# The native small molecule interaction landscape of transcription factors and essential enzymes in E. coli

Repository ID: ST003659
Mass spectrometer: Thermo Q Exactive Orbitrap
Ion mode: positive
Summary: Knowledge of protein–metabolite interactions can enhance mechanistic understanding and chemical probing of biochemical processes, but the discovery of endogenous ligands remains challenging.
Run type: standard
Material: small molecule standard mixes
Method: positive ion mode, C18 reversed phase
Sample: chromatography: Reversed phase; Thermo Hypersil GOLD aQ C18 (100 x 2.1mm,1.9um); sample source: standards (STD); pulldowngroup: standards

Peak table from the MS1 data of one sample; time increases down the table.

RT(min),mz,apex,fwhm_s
0.16,381.801,4.8e5,25
0.17,352.847,2.7e6,24
0.17,236.878,5.9e5,22
0.17,173.962,4.9e5,24
0.19,246.862,4.2e6,17
0.19,190.873,8.8e5,19
0.19,296.899,6.4e5,20
0.19,244.867,5.3e5,17
0.19,172.862,4.5e5,18
0.19,336.803,4.4e5,20
0.20,208.883,1.5e6,22
0.20,318.792,8.5e5,19
0.20,263.876,6.5e5,15
0.20,218.868,5.8e5,20
0.20,424.777,4.4e5,20
0.22,282.884,5.3e6,23
0.22,452.772,1.3e6,20
0.22,278.889,7.7e5,19
0.22,324.876,6.8e5,19
0.22,265.874,6.1e5,21
0.46,182.903,9.9e5,4
0.46,280.996,8.4e5,4
0.48,365.106,8.0e6,3
0.48,443.049,5.5e6,4
0.48,222.990,4.0e6,4
0.48,397.043,2.7e6,5
0.48,367.082,2.2e6,4
0.48,399.059,1.6e6,5
0.48,193.029,1.4e6,3
0.48,369.098,1.2e6,4
0.48,433.020,1.1e6,4
0.48,513.013,1.0e6,4
0.48,542.974,1.0e6,4
0.48,349.071,7.9e5,4
0.48,277.001,6.7e5,4
0.48,276.910,5.3e5,4
0.48,322.915,5.0e5,4
0.48,467.007,3.9e5,4
0.50,248.969,3.8e6,3
0.51,254.998,9.0e5,3
0.51,280.977,7.7e5,3
0.53,217.014,7.2e7,5
0.53,153.010,1.7e7,4
0.53,150.091,1.1e7,4
0.53,245.009,7.2e6,5
0.53,246.931,6.4e6,4
0.53,287.978,5.1e6,5
0.53,297.963,4.0e6,4
0.53,150.951,3.4e6,4
0.53,260.956,2.8e6,6
0.53,269.968,2.5e6,4
0.53,154.008,2.5e6,4
0.53,228.965,2.4e6,4
0.53,264.967,1.7e6,4
0.53,213.963,1.3e6,4
0.53,212.934,1.2e6,4
0.53,195.949,1.2e6,5
0.53,168.917,1.2e6,5
0.53,210.954,9.6e5,4
0.53,245.968,9.3e5,4
0.53,168.102,9.0e5,4
0.53,167.954,8.8e5,4
0.53,223.943,8.8e5,6
0.53,218.013,7.8e5,5
0.53,167.486,7.8e5,4
0.53,300.975,7.3e5,12
0.53,219.949,7.1e5,9
0.53,197.947,7.1e5,4
0.53,354.957,6.9e5,6
0.53,215.958,6.6e5,4
0.53,264.585,5.1e5,6
0.53,164.967,5.0e5,9
0.53,298.963,5.0e5,4
0.53,267.963,4.7e5,5
0.53,192.962,4.3e5,13
0.53,168.961,4.1e5,4
0.53,234.980,4.1e5,4
0.53,227.957,4.1e5,4
0.53,170.914,4.1e5,5
0.54,256.960,1.8e8,7
0.54,254.964,1.1e7,6
0.54,294.991,4.4e6,5
0.54,283.984,1.6e6,5
0.54,212.970,1.4e6,6
0.54,263.954,1.1e6,4
0.54,259.983,8.1e5,5
0.54,304.988,7.9e5,5
0.54,212.955,7.0e5,6
0.54,220.955,6.5e5,10
0.54,265.952,4.9e5,4
0.54,163.043,4.5e5,6
0.54,199.004,4.2e5,5
0.54,227.007,4.2e5,7
0.56,231.030,2.5e6,6
0.56,273.004,2.5e6,5
0.56,225.010,2.3e6,7
0.56,255.963,2.1e6,6
0.56,218.957,1.5e6,12
0.56,299.966,1.4e6,6
0.56,392.861,1.4e6,8
0.56,319.001,1.2e6,6
0.56,387.903,4.8e5,5
0.56,241.967,4.1e5,5
0.57,324.876,1.3e7,11
0.57,240.987,1.3e7,7
0.57,284.930,1.2e7,10
0.57,402.890,1.2e7,7
0.57,209.964,3.6e6,13
0.57,374.895,1.7e6,7
0.57,342.887,1.6e6,10
0.57,322.880,1.6e6,10
0.57,400.897,1.5e6,11
0.57,296.881,9.7e5,9
0.57,362.988,9.5e5,4
0.57,205.970,8.7e5,10
0.57,362.908,8.6e5,10
0.57,282.935,7.5e5,9
0.57,441.803,6.6e5,7
0.57,386.917,6.6e5,8
0.57,177.949,6.3e5,11
0.57,384.855,5.0e5,8
0.57,221.952,4.7e5,8
0.57,272.980,4.4e5,7
0.59,178.946,5.0e7,12
0.59,176.951,3.2e6,12
0.59,412.850,1.4e6,11
0.59,308.904,1.4e6,10
0.59,153.041,1.2e6,4
0.59,312.925,1.2e6,10
0.59,179.946,1.0e6,12
0.59,430.904,8.9e5,4
0.59,252.965,7.6e5,8
0.59,367.882,7.5e5,9
0.59,291.033,4.8e5,4
0.59,302.984,4.6e5,4
0.59,390.958,4.3e5,4
0.59,268.958,4.2e5,9
0.59,323.879,4.1e5,9
0.60,196.957,9.8e6,15
0.60,162.974,5.4e6,11
0.60,298.946,1.4e6,9
0.60,157.011,1.2e6,14
0.60,237.960,8.4e5,15
0.60,194.961,5.9e5,15
0.62,166.995,7.3e6,14
0.62,194.990,3.4e6,15
0.62,171.027,2.6e6,12
0.62,180.984,1.1e6,14
0.62,210.972,8.9e5,11
0.63,185.006,1.1e6,21
0.63,206.917,7.9e5,22
0.63,234.988,6.5e5,16
0.65,177.102,3.5e6,6
0.65,246.862,1.9e6,36
0.65,317.038,8.5e5,5
0.65,163.977,4.4e5,60
0.68,274.967,1.7e6,7
0.68,420.897,5.6e5,7
0.68,263.016,4.8e5,7
0.70,214.964,1.3e6,12
0.70,228.980,9.3e5,13
0.71,231.008,4.1e5,10
0.73,345.931,7.0e5,4
0.73,278.015,6.9e5,4
0.73,246.006,5.0e5,5
0.73,216.045,4.4e5,5
0.76,350.881,4.3e5,52
0.78,334.837,1.1e6,89
0.78,284.894,8.3e5,100
0.79,160.076,3.0e7,6
0.79,415.119,7.1e5,4
0.79,159.068,6.3e5,6
0.79,239.024,4.5e5,7
0.81,344.899,4.1e5,6
0.82,215.013,1.1e6,6
0.82,201.034,1.0e6,5
0.82,314.938,5.7e5,6
0.82,226.964,5.5e5,5
0.90,191.972,8.2e5,119
0.99,262.878,6.3e5,158
1.00,264.873,5.0e6,158
1.00,252.922,6.3e5,83
1.02,224.927,3.8e6,87
1.02,238.943,1.9e6,124
1.08,189.001,9.0e5,86
1.10,222.961,6.8e5,56
1.12,368.892,1.0e6,55
1.12,340.897,9.3e5,55
1.13,322.886,5.5e5,52
1.15,240.991,2.8e6,6
1.15,259.001,2.2e6,7
1.15,386.921,2.2e6,7
1.15,346.976,1.2e6,6
1.15,229.040,9.6e5,6
1.15,219.056,6.7e5,6
1.15,197.001,6.7e5,6
1.15,319.005,5.9e5,6
1.15,233.071,5.1e5,6
1.15,212.996,5.0e5,6
1.15,247.051,4.6e5,7
1.15,201.045,4.5e5,6
1.15,243.029,4.2e5,7
1.25,397.845,4.8e5,62
1.25,198.985,4.2e5,95
1.27,352.847,1.1e6,101
1.39,256.064,1.2e6,6
1.44,302.905,7.8e5,100
1.44,208.883,5.6e5,147
1.49,203.016,8.9e5,117
1.57,261.017,1.4e7,5
1.57,243.006,5.4e6,4
1.57,454.904,2.6e6,5
1.57,235.087,2.4e6,4
1.57,385.081,2.0e6,4
1.57,245.045,1.9e6,5
1.57,215.012,1.6e6,4
1.57,321.020,1.3e6,4
1.57,199.017,1.2e6,4
1.57,388.937,1.2e6,6
1.57,360.942,1.2e6,6
1.57,249.066,1.1e6,4
1.57,348.991,1.1e6,5
1.57,221.072,1.1e6,5
1.57,233.022,1.0e6,6
1.57,238.932,1.0e6,5
1.57,275.033,9.8e5,5
1.57,217.027,9.4e5,4
1.57,259.022,8.8e5,5
1.57,342.931,8.2e5,6
1.57,320.996,7.2e5,6
1.57,231.056,6.8e5,4
1.57,338.856,6.7e5,6
1.57,274.025,6.0e5,5
1.57,345.135,6.0e5,4
1.57,227.034,5.9e5,4
1.57,293.025,5.1e5,4
1.57,281.075,5.1e5,4
1.57,438.932,5.1e5,5
1.57,550.973,4.7e5,4
1.57,357.086,4.1e5,4
1.57,406.947,3.9e5,4
1.59,554.829,5.5e5,6
1.66,164.071,2.6e6,8
1.67,323.022,2.4e6,5
1.67,341.032,1.2e6,4
1.67,387.038,6.0e5,5
1.67,486.963,5.7e5,4
1.67,311.071,5.4e5,4
1.67,371.065,5.3e5,4
1.67,309.095,4.5e5,5
1.69,218.995,3.2e6,6
1.69,336.931,6.8e5,6
1.69,203.023,5.0e5,6
1.69,193.065,4.2e5,6
1.69,221.034,3.9e5,6
1.73,191.000,1.3e6,8
1.73,172.990,8.0e5,7
1.74,304.905,4.8e5,6
1.76,256.974,1.3e6,6
1.76,238.964,8.2e5,6
1.78,395.006,5.2e6,4
1.78,341.087,5.2e6,4
1.78,179.034,1.7e6,4
1.78,441.012,9.2e5,4
1.78,433.093,6.6e5,4
1.78,425.040,4.5e5,4
1.88,383.130,6.2e6,4
1.88,223.029,1.5e6,4
1.88,161.107,5.5e5,6
1.88,221.014,5.5e5,4
1.91,282.884,2.7e6,104
1.96,248.901,1.1e6,155
2.02,281.912,6.4e5,145
2.09,252.980,3.5e6,4
2.09,370.915,1.3e6,4
2.09,224.985,6.8e5,5
2.09,245.060,6.4e5,4
2.09,237.007,4.5e5,4
2.09,255.045,3.9e5,4
2.19,240.980,1.6e6,7
2.19,226.964,9.0e5,7
2.19,208.953,6.5e5,7
2.19,229.029,5.3e5,7
2.19,210.969,4.6e5,7
2.19,372.894,4.2e5,7
2.23,195.088,2.2e7,4
2.23,451.090,2.2e6,4
2.23,295.013,1.7e6,4
2.23,440.943,1.2e6,5
2.23,313.023,1.1e6,4
2.23,335.024,7.2e5,7
2.30,281.161,5.1e5,5
2.33,233.011,9.6e6,5
2.33,247.027,4.7e6,5
2.33,375.074,2.9e6,4
2.33,332.936,1.9e6,5
2.33,217.039,1.4e6,5
2.33,231.045,1.2e6,5
2.33,261.006,9.9e5,5
2.33,293.014,9.5e5,5
2.33,221.060,8.8e5,5
2.33,235.076,6.0e5,5
2.33,231.016,5.9e5,5
2.33,314.925,5.6e5,5
2.33,348.980,5.2e5,5
2.33,345.113,4.7e5,4
2.33,359.102,4.4e5,4
2.33,428.993,4.4e5,4
2.33,215.000,4.3e5,5
2.33,320.985,4.2e5,5
2.33,246.019,4.1e5,5
2.33,316.963,3.9e5,5
2.35,417.118,5.9e6,4
2.35,517.043,1.0e6,5
2.38,351.105,2.4e6,5
2.54,268.075,5.2e7,5
2.54,367.999,8.2e6,5
2.54,467.924,1.3e6,5
2.54,156.011,1.3e6,5
2.54,290.057,7.9e5,6
2.54,340.005,7.3e5,5
2.54,569.144,5.3e5,5
2.54,366.004,5.1e5,5
2.54,386.010,4.9e5,4
2.54,328.054,4.8e5,5
2.54,597.064,4.6e5,5
2.54,352.027,4.2e5,5
2.54,473.984,4.2e5,5
2.55,254.115,1.5e8,6
2.55,255.112,3.4e6,6
2.55,160.953,6.7e5,75
2.55,273.813,4.1e5,6
2.57,246.862,2.0e6,10
2.57,230.890,5.0e5,11
2.59,295.129,6.1e7,5
2.59,277.118,3.0e6,5
2.59,235.108,3.0e6,5
2.59,419.211,2.2e6,5
2.59,180.102,1.7e6,5
2.59,182.060,1.1e6,5
2.59,260.092,1.0e6,5
2.59,395.053,1.0e6,5
2.59,172.075,9.2e5,5
2.59,200.070,8.6e5,5
2.59,263.102,8.4e5,5
2.59,349.048,6.6e5,5
2.59,175.086,5.1e5,4
2.59,271.181,4.4e5,123
2.60,152.143,2.4e7,6
2.62,218.085,8.7e6,7
2.62,272.004,3.7e6,7
2.62,290.014,3.3e6,7
2.62,318.009,2.4e6,7
2.62,274.042,9.9e5,6
2.62,292.079,8.8e5,7
2.62,371.928,6.7e5,7
2.62,389.939,5.8e5,6
2.62,304.030,5.6e5,6
2.62,350.018,4.9e5,6
2.65,438.067,5.3e5,4
2.67,266.995,8.9e6,5
2.67,384.931,2.6e6,5
2.67,239.000,2.4e6,5
2.67,387.053,2.3e6,4
2.67,251.023,1.2e6,5
2.67,253.016,1.2e6,5
2.67,259.076,8.1e5,5
2.67,269.060,5.8e5,5
2.67,265.000,5.8e5,5
2.67,366.920,5.1e5,5
2.67,359.001,4.6e5,5
2.67,350.948,4.1e5,5
2.67,398.946,4.1e5,5
2.67,287.071,4.0e5,5
2.69,380.025,7.7e5,4
2.69,326.106,4.9e5,4
2.76,308.022,5.6e6,5
2.76,208.097,3.3e6,5
2.76,166.086,2.7e6,5
2.76,407.947,1.7e6,5
2.76,162.091,1.3e6,5
2.76,280.027,1.2e6,5
2.76,282.092,9.8e5,5
2.76,190.031,9.7e5,5
2.76,469.106,9.0e5,4
2.76,425.957,8.8e5,5
2.76,264.055,5.3e5,5
2.76,190.086,4.8e5,5
2.76,220.065,4.3e5,5
2.76,391.974,4.3e5,5
2.76,262.016,4.3e5,5
2.76,236.037,4.0e5,5
2.77,247.108,5.5e6,5
2.77,347.033,4.1e6,5
2.77,257.037,3.7e6,5
2.77,446.958,1.8e6,5
2.77,201.102,1.6e6,5
2.77,289.027,1.1e6,5
2.77,508.117,1.1e6,4
2.77,229.097,1.1e6,5
